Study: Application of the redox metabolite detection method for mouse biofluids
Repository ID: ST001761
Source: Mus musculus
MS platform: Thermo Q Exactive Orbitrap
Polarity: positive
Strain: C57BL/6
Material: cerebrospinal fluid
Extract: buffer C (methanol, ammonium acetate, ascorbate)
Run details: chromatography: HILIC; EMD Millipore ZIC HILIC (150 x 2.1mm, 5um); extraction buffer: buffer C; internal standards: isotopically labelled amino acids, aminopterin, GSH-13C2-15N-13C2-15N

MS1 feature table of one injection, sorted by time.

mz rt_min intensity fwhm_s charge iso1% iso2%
890.813 3.53 2.2e4 11 - - -
324.119 3.53 2.0e4 15 - - -
270.060 3.56 7.4e4 23 - - -
187.108 3.56 6.4e4 18 - - -
329.097 3.56 5.8e4 26 - - -
278.268 3.56 2.8e4 68 - - -
122.096 3.56 2.0e4 9 - - -
556.441 3.59 2.9e4 14 - - -
823.756 3.61 3.9e4 140 - - -
173.119 3.61 3.3e4 38 - - -
493.349 3.61 3.3e4 39 - - -
255.097 3.61 3.1e4 15 - - -
236.059 3.61 2.7e4 17 - - -
126.066 3.61 2.5e4 33 - - -
795.724 3.61 2.4e4 21 - - -
91.054 3.61 2.0e4 11 - - -
112.050 3.64 4.0e4 15 - - -
740.673 3.64 2.6e4 9 - - -
782.719 3.66 2.2e4 14 - - -
347.108 3.69 4.3e4 15 - - -
186.089 3.69 4.1e4 15 - - -
165.066 3.69 3.7e4 21 - - -
139.087 3.69 3.6e4 24 - - -
100.039 3.69 3.4e4 20 - - -
334.338 3.69 3.3e4 12 - - -
373.123 3.69 2.8e4 17 - - -
165.113 3.69 2.7e4 20 - - -
157.122 3.69 2.4e4 12 - - -
286.103 3.71 1.2e5 17 - - -
101.071 3.71 1.0e5 29 - - -
178.122 3.71 9.4e4 124 - - -
302.051 3.71 7.6e4 14 - - -
322.103 3.71 4.8e4 24 - - -
168.065 3.71 4.2e4 57 - - -
185.083 3.71 3.6e4 14 - - -
220.177 3.71 3.4e4 63 - - -
601.522 3.71 3.3e4 56 - - -
846.751 3.71 3.1e4 14 - - -
665.464 3.71 3.0e4 23 - - -
189.148 3.71 2.8e4 36 - - -
